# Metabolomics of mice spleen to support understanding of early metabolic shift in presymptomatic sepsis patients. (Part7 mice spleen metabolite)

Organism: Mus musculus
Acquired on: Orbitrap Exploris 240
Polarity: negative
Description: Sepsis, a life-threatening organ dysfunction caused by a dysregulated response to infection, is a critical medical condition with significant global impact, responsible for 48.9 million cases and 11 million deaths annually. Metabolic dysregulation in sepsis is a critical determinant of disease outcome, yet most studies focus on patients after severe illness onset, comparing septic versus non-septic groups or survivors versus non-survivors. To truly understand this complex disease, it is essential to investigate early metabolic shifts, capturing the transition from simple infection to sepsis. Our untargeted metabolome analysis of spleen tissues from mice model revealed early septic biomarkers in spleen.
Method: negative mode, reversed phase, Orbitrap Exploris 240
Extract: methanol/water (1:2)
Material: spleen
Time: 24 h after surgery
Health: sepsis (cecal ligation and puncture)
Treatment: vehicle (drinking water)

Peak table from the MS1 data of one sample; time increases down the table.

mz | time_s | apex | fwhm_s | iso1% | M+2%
280.869 | 14 | 4.5e4 | 9 | - | -
340.855 | 14 | 3.9e4 | 18 | - | -
191.932 | 14 | 3.9e4 | 15 | - | -
108.936 | 14 | 3.8e4 | 10 | - | -
264.874 | 14 | 3.8e4 | 13 | - | -
162.934 | 14 | 3.7e4 | 10 | - | -
348.859 | 14 | 2.5e5 | 52 | - | -
304.869 | 14 | 2.5e5 | 50 | - | -
511.793 | 14 | 2.3e5 | 19 | 28 | -
159.869 | 14 | 1.1e5 | 25 | - | -
274.859 | 14 | 9.8e4 | 52 | - | -
188.933 | 14 | 9.1e4 | 10 | - | -
611.718 | 14 | 8.3e4 | 10 | 30 | 28
145.941 | 14 | 7.7e4 | 18 | - | -
654.720 | 14 | 6.0e4 | 9 | 37 | -
263.866 | 14 | 4.9e4 | 15 | - | -
209.927 | 14 | 4.8e4 | 10 | - | -
509.797 | 14 | 3.8e4 | 8 | - | -
465.787 | 15 | 2.1e5 | 50 | 31 | 16
307.856 | 15 | 2.0e5 | 51 | - | -
144.943 | 15 | 1.4e5 | 17 | - | -
494.790 | 15 | 1.3e5 | 14 | 27 | 46
362.875 | 15 | 1.2e5 | 9 | 27 | -
349.868 | 15 | 1.2e5 | 6 | - | -
554.720 | 15 | 9.3e4 | 8 | 23 | 56
262.858 | 15 | 7.8e4 | 7 | - | -
335.862 | 15 | 7.7e4 | 11 | - | -
188.941 | 15 | 6.1e4 | 29 | - | -
408.789 | 15 | 5.8e4 | 9 | - | -
100.953 | 15 | 5.6e4 | 9 | - | -
316.870 | 15 | 4.9e4 | 5 | - | -
321.872 | 15 | 4.8e4 | 10 | - | -
147.939 | 15 | 4.7e4 | 13 | - | -
104.929 | 15 | 4.7e4 | 13 | - | -
172.938 | 15 | 4.6e4 | 30 | - | -
486.786 | 15 | 3.6e4 | 9 | - | -
566.721 | 15 | 3.5e4 | 7 | - | -
136.910 | 16 | 2.5e5 | 14 | - | -
326.830 | 16 | 2.2e5 | 9 | 15 | 34
308.864 | 16 | 2.0e5 | 8 | - | -
154.947 | 16 | 1.8e5 | 51 | - | -
416.797 | 16 | 1.0e5 | 24 | - | -
330.887 | 16 | 9.9e4 | 9 | 16 | 15
482.790 | 16 | 9.7e4 | 9 | 26 | 56
138.907 | 16 | 8.5e4 | 13 | - | -
100.904 | 16 | 8.4e4 | 9 | - | -
121.913 | 16 | 7.3e4 | 14 | - | -
298.835 | 16 | 6.8e4 | 9 | - | -
207.919 | 16 | 5.9e4 | 12 | - | -
252.829 | 16 | 5.5e4 | 7 | - | -
342.871 | 16 | 5.1e4 | 15 | - | -
92.920 | 16 | 4.8e4 | 18 | - | -
339.838 | 16 | 4.7e4 | 27 | - | -
168.946 | 16 | 3.9e4 | 36 | - | -
599.718 | 16 | 3.8e4 | 9 | - | -
292.869 | 16 | 3.8e4 | 6 | - | -
198.803 | 16 | 3.7e4 | 11 | - | -
420.790 | 16 | 3.5e4 | 15 | - | -
418.796 | 16 | 3.4e4 | 45 | - | -
100.905 | 16 | 1.2e5 | 9 | - | -
334.864 | 16 | 8.6e4 | 8 | - | -
148.919 | 16 | 6.1e4 | 57 | - | -
562.728 | 16 | 4.8e4 | 11 | - | -
203.906 | 16 | 4.3e4 | 9 | - | -
447.815 | 16 | 4.1e4 | 10 | - | -
142.897 | 16 | 4.1e4 | 11 | - | -
343.870 | 16 | 3.8e4 | 11 | - | -
199.936 | 17 | 7.2e4 | 42 | - | -
153.900 | 17 | 5.7e4 | 21 | - | -
163.929 | 17 | 5.4e4 | 9 | - | -
236.759 | 17 | 5.1e4 | 14 | - | -
161.885 | 17 | 4.8e4 | 17 | - | -
476.818 | 17 | 4.5e4 | 14 | - | -
197.940 | 18 | 1.2e5 | 41 | - | -
453.786 | 18 | 8.1e4 | 50 | - | -
255.770 | 18 | 3.8e4 | 17 | - | -
297.827 | 18 | 3.6e4 | 30 | - | -
232.764 | 19 | 2.0e5 | 14 | - | -
234.761 | 19 | 1.4e5 | 15 | - | -
230.766 | 19 | 1.1e5 | 14 | - | -
178.880 | 19 | 7.9e4 | 21 | - | -
159.887 | 19 | 7.0e4 | 17 | - | -
215.926 | 19 | 5.1e4 | 22 | - | -
270.866 | 19 | 4.8e4 | 23 | - | -
316.801 | 19 | 3.5e4 | 17 | - | -
142.947 | 19 | 6.0e4 | 38 | - | -
200.933 | 21 | 7.8e4 | 44 | - | -
459.799 | 21 | 3.7e4 | 30 | - | -
461.795 | 22 | 1.3e5 | 46 | - | -
196.941 | 22 | 1.2e5 | 53 | - | -
145.941 | 27 | 4.8e4 | 26 | - | -
133.907 | 34 | 1.1e5 | 15 | - | -
199.899 | 37 | 2.2e5 | 46 | - | -
315.864 | 37 | 1.1e5 | 41 | - | -
103.920 | 37 | 5.3e4 | 46 | - | -
463.794 | 37 | 1.2e5 | 45 | - | -
455.759 | 37 | 3.9e4 | 38 | - | -
123.902 | 39 | 1.7e5 | 37 | - | -
187.874 | 41 | 2.0e5 | 37 | - | -
161.850 | 41 | 1.7e5 | 35 | - | -
169.907 | 41 | 7.5e4 | 41 | - | -
210.879 | 41 | 5.0e4 | 21 | - | -
219.863 | 42 | 2.1e5 | 37 | - | -
153.913 | 42 | 1.9e5 | 45 | - | -
129.936 | 42 | 1.4e5 | 23 | - | -
189.870 | 42 | 1.4e5 | 40 | - | -
133.907 | 44 | 1.2e5 | 10 | - | -
155.910 | 44 | 6.8e4 | 38 | - | -
199.805 | 44 | 3.5e4 | 23 | - | -
143.884 | 45 | 8.6e4 | 41 | - | -
122.894 | 45 | 5.6e4 | 37 | - | -
141.913 | 45 | 4.7e4 | 39 | - | -
209.834 | 47 | 1.5e5 | 35 | - | -
255.822 | 48 | 5.1e4 | 29 | - | -
267.848 | 48 | 3.5e4 | 39 | - | -
213.873 | 48 | 1.2e5 | 35 | - | -
257.819 | 48 | 4.9e4 | 33 | - | -
195.907 | 48 | 4.5e4 | 29 | - | -
230.843 | 48 | 4.0e4 | 17 | - | -
455.787 | 48 | 3.5e4 | 51 | - | -
123.878 | 51 | 9.6e4 | 35 | - | -
252.916 | 51 | 8.1e4 | 41 | - | -
352.853 | 51 | 7.0e4 | 51 | - | -
171.879 | 51 | 5.3e4 | 29 | - | -
240.872 | 51 | 4.2e4 | 29 | - | -
500.784 | 51 | 4.1e4 | 30 | 26 | -
163.847 | 51 | 1.7e5 | 34 | - | -
129.867 | 51 | 1.5e5 | 38 | - | -
238.875 | 51 | 1.1e5 | 38 | - | -
148.879 | 51 | 8.3e4 | 38 | - | -
293.885 | 51 | 7.5e4 | 28 | - | -
197.808 | 51 | 7.5e4 | 22 | - | -
265.890 | 51 | 7.3e4 | 22 | - | -
145.881 | 51 | 6.7e4 | 29 | - | -
165.844 | 51 | 6.7e4 | 22 | - | -
173.926 | 51 | 6.6e4 | 19 | - | -
228.846 | 51 | 6.3e4 | 25 | - | -
242.887 | 51 | 5.9e4 | 25 | - | -
195.811 | 51 | 4.9e4 | 34 | - | -
85.947 | 51 | 4.9e4 | 23 | - | -
283.856 | 51 | 4.6e4 | 12 | - | -
157.863 | 51 | 4.3e4 | 23 | - | -
309.856 | 51 | 4.2e4 | 39 | - | -
248.904 | 54 | 8.9e4 | 43 | - | -
123.902 | 54 | 1.7e5 | 10 | - | -
223.902 | 54 | 1.4e5 | 41 | - | -
133.907 | 54 | 1.2e5 | 9 | - | -
498.785 | 54 | 7.4e4 | 50 | - | -
117.936 | 54 | 5.7e4 | 14 | - | -
208.934 | 54 | 3.6e4 | 32 | - | -
170.871 | 55 | 2.5e5 | 7 | - | -
128.878 | 55 | 1.8e5 | 7 | - | -
334.838 | 55 | 1.7e5 | 7 | - | -
326.830 | 55 | 1.2e5 | 7 | 17 | 38
257.914 | 55 | 1.0e5 | 15 | - | -
138.907 | 55 | 9.9e4 | 8 | - | -
189.858 | 55 | 9.3e4 | 6 | - | -
153.900 | 55 | 8.1e4 | 6 | - | -
163.929 | 55 | 7.3e4 | 6 | - | -
248.887 | 55 | 7.0e4 | 6 | - | -
207.919 | 55 | 6.7e4 | 6 | - | -
212.882 | 55 | 6.1e4 | 7 | - | -
209.927 | 55 | 5.5e4 | 7 | - | -
285.909 | 55 | 5.2e4 | 12 | - | -
339.838 | 55 | 4.7e4 | 6 | - | -
258.916 | 55 | 4.7e4 | 7 | - | -
270.866 | 55 | 4.6e4 | 7 | - | -
335.862 | 55 | 4.6e4 | 9 | - | -
188.907 | 55 | 4.3e4 | 8 | - | -
343.870 | 55 | 3.9e4 | 7 | - | -
298.835 | 55 | 3.8e4 | 6 | - | -
199.887 | 55 | 3.8e4 | 6 | - | -
130.875 | 55 | 3.8e4 | 5 | - | -
126.881 | 56 | 2.5e5 | 7 | - | -
172.868 | 56 | 1.7e5 | 7 | - | -
187.861 | 56 | 1.3e5 | 6 | - | -
197.890 | 56 | 8.6e4 | 6 | - | -
210.885 | 56 | 8.1e4 | 7 | - | -
92.920 | 56 | 5.4e4 | 9 | - | -
342.871 | 56 | 4.3e4 | 6 | - | -
316.801 | 56 | 4.1e4 | 6 | - | -
100.905 | 56 | 3.8e4 | 10 | - | -
336.835 | 56 | 5.0e4 | 7 | - | -
162.893 | 57 | 8.7e4 | 56 | - | -
141.868 | 57 | 4.1e4 | 8 | - | -
240.855 | 57 | 3.8e4 | 5 | - | -
164.836 | 58 | 1.1e5 | 7 | - | -
231.871 | 58 | 1.0e5 | 61 | - | -
246.965 | 58 | 7.5e4 | 7 | - | -
215.926 | 58 | 6.3e4 | 6 | - | -
149.887 | 58 | 5.9e4 | 6 | - | -
185.845 | 58 | 5.9e4 | 6 | - | -
238.858 | 58 | 5.2e4 | 6 | - | -
151.897 | 58 | 4.5e4 | 46 | - | -
203.906 | 58 | 3.5e4 | 10 | - | -
183.848 | 58 | 9.1e4 | 7 | - | -
275.919 | 58 | 6.9e4 | 32 | - | -
193.877 | 58 | 6.8e4 | 7 | - | -
159.894 | 58 | 5.4e4 | 44 | - | -
190.889 | 58 | 3.4e4 | 15 | - | -
219.845 | 59 | 1.8e5 | 42 | - | -
221.842 | 59 | 1.2e5 | 44 | - | -
265.851 | 59 | 4.7e4 | 43 | - | -
597.151 | 60 | 4.3e4 | 2 | - | -
205.936 | 60 | 6.3e4 | 41 | - | -
294.880 | 61 | 2.3e5 | 4 | 25 | 47
402.917 | 61 | 2.1e5 | 2 | - | -
179.936 | 61 | 2.1e5 | 53 | - | -
233.931 | 61 | 2.0e5 | 55 | - | -
143.935 | 61 | 2.0e5 | 59 | - | -
275.906 | 61 | 1.4e5 | 4 | - | -
320.886 | 61 | 1.3e5 | 4 | - | -
418.891 | 61 | 1.2e5 | 3 | 38 | -
306.869 | 61 | 1.1e5 | 2 | - | -
289.949 | 61 | 1.1e5 | 2 | - | -
434.867 | 61 | 1.0e5 | 3 | - | -
312.903 | 61 | 8.3e4 | 2 | - | -
178.949 | 61 | 7.7e4 | 3 | - | -
161.926 | 61 | 7.5e4 | 14 | - | -
144.904 | 61 | 6.7e4 | 3 | - | -
260.919 | 61 | 5.8e4 | 4 | - | -
273.193 | 61 | 5.5e4 | 3 | - | -
312.917 | 61 | 5.5e4 | 4 | - | -
305.871 | 61 | 5.0e4 | 5 | - | -
365.884 | 61 | 4.1e4 | 4 | - | -
302.914 | 61 | 3.6e4 | 4 | - | -
136.872 | 62 | 2.1e5 | 4 | - | -
134.875 | 62 | 1.8e5 | 3 | - | -
302.874 | 62 | 1.5e5 | 4 | - | -
180.862 | 62 | 9.6e4 | 3 | - | -
178.865 | 62 | 8.9e4 | 3 | - | -
317.886 | 62 | 7.3e4 | 3 | - | -
138.869 | 62 | 6.2e4 | 3 | - | -
450.840 | 62 | 5.3e4 | 4 | - | -
182.860 | 62 | 5.2e4 | 3 | - | -
110.943 | 62 | 4.2e4 | 3 | - | -
188.894 | 62 | 3.8e4 | 3 | - | -
154.933 | 62 | 3.7e4 | 3 | - | -
172.830 | 62 | 1.9e5 | 4 | - | -
168.836 | 62 | 1.8e5 | 4 | - | -
303.913 | 62 | 8.5e4 | 24 | - | -
220.909 | 62 | 7.1e4 | 38 | - | -
421.836 | 62 | 3.6e4 | 4 | - | -
625.187 | 63 | 1.8e5 | 2 | - | -
226.966 | 64 | 5.4e4 | 4 | - | -
248.918 | 65 | 8.7e4 | 3 | - | -
327.010 | 65 | 7.5e4 | 3 | - | -
192.929 | 65 | 5.8e4 | 6 | - | -
198.945 | 65 | 3.5e4 | 2 | - | -
384.850 | 65 | 3.5e4 | 6 | - | -
202.120 | 66 | 1.7e5 | 5 | - | -
196.894 | 66 | 9.5e4 | 3 | - | -
258.038 | 67 | 2.1e5 | 3 | - | -
289.033 | 67 | 1.6e5 | 2 | - | -
102.957 | 67 | 1.1e5 | 2 | - | -
218.817 | 67 | 2.3e5 | 2 | - | -
220.814 | 67 | 2.3e5 | 2 | - | -
229.012 | 67 | 2.0e5 | 3 | - | -
244.963 | 67 | 2.0e5 | 2 | - | -
201.071 | 67 | 1.1e5 | 5 | - | -
138.860 | 67 | 9.9e4 | 5 | - | -
171.006 | 67 | 6.9e4 | 3 | - | -
75.009 | 67 | 5.5e4 | 22 | - | -
99.009 | 67 | 4.3e4 | 5 | - | -
147.030 | 68 | 2.6e5 | 3 | - | -
179.056 | 68 | 2.1e5 | 3 | - | -
113.036 | 68 | 1.8e5 | 3 | - | -
129.019 | 68 | 1.7e5 | 4 | - | -
271.004 | 68 | 1.7e5 | 3 | - | -
88.040 | 68 | 1.6e5 | 3 | - | -
203.844 | 68 | 1.3e5 | 3 | - | -
177.845 | 68 | 1.3e5 | 3 | - | -
179.841 | 68 | 9.3e4 | 3 | - | -
87.009 | 68 | 8.9e4 | 5 | - | -
203.074 | 68 | 6.8e4 | 4 | - | -
129.867 | 68 | 6.6e4 | 3 | - | -
115.004 | 68 | 6.5e4 | 3 | - | -
203.087 | 68 | 5.9e4 | 4 | - | -
254.034 | 68 | 5.7e4 | 3 | - | -
271.827 | 69 | 2.4e5 | 2 | - | -
217.866 | 69 | 2.1e5 | 4 | - | -
219.846 | 69 | 2.0e5 | 3 | - | -
235.850 | 69 | 1.9e5 | 2 | - | -
178.815 | 69 | 1.6e5 | 2 | - | -
259.816 | 69 | 1.4e5 | 3 | - | -
79.957 | 69 | 1.2e5 | 2 | - | -
176.817 | 69 | 1.2e5 | 2 | - | -
221.843 | 69 | 1.1e5 | 3 | - | -
223.932 | 69 | 9.2e4 | 3 | - | -
111.009 | 69 | 7.4e4 | 4 | - | -
233.930 | 69 | 2.2e5 | 7 | - | -
141.936 | 69 | 2.0e5 | 9 | - | -
186.934 | 69 | 2.0e5 | 9 | - | -
189.940 | 69 | 1.9e5 | 8 | - | -
233.936 | 69 | 1.3e5 | 9 | - | -
221.926 | 69 | 1.2e5 | 3 | - | -
310.941 | 69 | 1.1e5 | 3 | - | -
189.946 | 69 | 1.1e5 | 6 | - | -
300.049 | 69 | 8.5e4 | 3 | - | -
228.900 | 69 | 3.8e4 | 3 | - | -
183.848 | 70 | 1.9e5 | 3 | - | -
181.029 | 70 | 1.5e5 | 3 | - | -
142.944 | 70 | 1.2e5 | 9 | - | -
185.845 | 70 | 1.1e5 | 3 | - | -
177.913 | 70 | 7.7e4 | 6 | - | -
249.880 | 70 | 7.7e4 | 5 | - | -
174.829 | 70 | 5.4e4 | 3 | - | -
185.926 | 70 | 3.7e4 | 5 | - | -
170.833 | 71 | 2.3e5 | 3 | - | -
339.838 | 71 | 1.7e5 | 3 | - | -
225.897 | 71 | 1.6e5 | 4 | - | -
168.836 | 71 | 1.5e5 | 3 | - | -
172.830 | 71 | 1.3e5 | 3 | - | -
245.089 | 71 | 1.2e5 | 2 | - | -
166.018 | 71 | 1.1e5 | 2 | - | -
96.960 | 71 | 1.0e5 | 9 | - | -
299.920 | 71 | 9.2e4 | 6 | - | -
391.902 | 71 | 9.1e4 | 2 | - | -
170.871 | 71 | 9.0e4 | 3 | - | -
341.835 | 71 | 7.9e4 | 2 | - | -
211.084 | 71 | 7.7e4 | 5 | - | -
172.868 | 71 | 6.8e4 | 2 | - | -
141.868 | 71 | 6.2e4 | 3 | - | -
211.040 | 71 | 5.3e4 | 3 | - | -
249.945 | 71 | 5.1e4 | 2 | - | -
242.916 | 71 | 2.2e5 | 2 | - | -
127.051 | 71 | 1.9e5 | 3 | - | -
189.858 | 71 | 1.7e5 | 3 | - | -
135.902 | 71 | 1.7e5 | 4 | - | -
285.990 | 71 | 8.1e4 | 2 | - | -
248.108 | 71 | 8.1e4 | 2 | - | -
248.922 | 71 | 6.7e4 | 3 | - | -
262.974 | 72 | 2.4e5 | 2 | - | -
258.979 | 72 | 2.2e5 | 3 | - | -
225.984 | 72 | 1.1e5 | 2 | - | -
217.976 | 72 | 1.1e5 | 2 | - | -
375.907 | 72 | 8.6e4 | 2 | - | -
255.110 | 73 | 1.6e5 | 3 | - | -
181.072 | 73 | 1.4e5 | 3 | - | -
298.115 | 73 | 1.4e5 | 2 | - | -
156.078 | 73 | 1.2e5 | 3 | - | -
124.991 | 73 | 1.2e5 | 3 | - | -
355.136 | 73 | 1.2e5 | 2 | - | -
273.030 | 73 | 8.5e4 | 2 | - | -
316.001 | 73 | 8.4e4 | 3 | - | -
101.072 | 73 | 7.8e4 | 3 | - | -
295.065 | 73 | 7.7e4 | 3 | - | -
184.073 | 73 | 7.5e4 | 3 | - | -
163.025 | 73 | 4.8e4 | 5 | - | -
174.102 | 73 | 3.5e4 | 3 | - | -
217.048 | 73 | 2.0e5 | 3 | - | -
151.077 | 73 | 1.9e5 | 2 | - | -
161.046 | 73 | 7.4e4 | 7 | - | -
154.015 | 73 | 6.1e4 | 4 | - | -
133.014 | 73 | 5.4e4 | 4 | - | -
235.942 | 74 | 2.5e5 | 3 | - | -
135.030 | 74 | 2.5e5 | 2 | - | -
245.971 | 74 | 2.0e5 | 3 | - | -
259.105 | 74 | 1.9e5 | 3 | - | -
347.018 | 74 | 1.9e5 | 3 | - | -
346.011 | 74 | 1.5e5 | 3 | - | -
366.109 | 74 | 6.9e4 | 2 | - | -
71.014 | 74 | 6.6e4 | 6 | - | -
85.947 | 74 | 6.5e4 | 7 | - | -
253.050 | 74 | 6.5e4 | 2 | - | -
113.989 | 74 | 5.1e4 | 7 | - | -
143.035 | 74 | 4.8e4 | 5 | - | -
152.996 | 74 | 4.8e4 | 3 | - | -
253.979 | 74 | 4.8e4 | 3 | - | -
200.973 | 74 | 4.5e4 | 4 | - | -
113.024 | 74 | 4.4e4 | 5 | - | -
224.804 | 75 | 1.0e5 | 3 | - | -
237.939 | 75 | 7.3e4 | 3 | - | -
226.801 | 75 | 6.0e4 | 3 | - | -
268.105 | 75 | 5.9e4 | 4 | - | -
94.981 | 75 | 3.8e4 | 3 | - | -
333.178 | 75 | 2.4e5 | 3 | 12 | -
260.137 | 75 | 2.4e5 | 3 | - | -
275.054 | 75 | 1.0e5 | 3 | - | -
118.993 | 75 | 6.7e4 | 26 | - | -
277.051 | 75 | 3.8e4 | 5 | - | -
247.057 | 76 | 2.3e5 | 3 | - | -
246.874 | 76 | 2.1e5 | 3 | - | -
229.047 | 76 | 1.9e5 | 3 | - | -
157.845 | 76 | 1.7e5 | 3 | - | -
339.838 | 76 | 1.2e5 | 14 | - | -
159.842 | 76 | 1.2e5 | 3 | - | -
209.909 | 76 | 1.1e5 | 2 | - | -
120.012 | 76 | 1.0e5 | 3 | - | -
341.895 | 76 | 9.4e4 | 4 | - | -
339.898 | 76 | 9.1e4 | 4 | - | -
208.901 | 76 | 7.2e4 | 3 | - | -
307.915 | 76 | 6.0e4 | 4 | - | -
283.105 | 76 | 5.9e4 | 3 | - | -
218.930 | 76 | 5.3e4 | 3 | - | -
248.871 | 76 | 4.8e4 | 2 | - | -
288.132 | 76 | 4.6e4 | 3 | - | -
353.070 | 76 | 4.0e4 | 6 | - | -
323.979 | 76 | 3.5e4 | 6 | - | -
260.089 | 77 | 2.2e5 | 6 | 8 | -
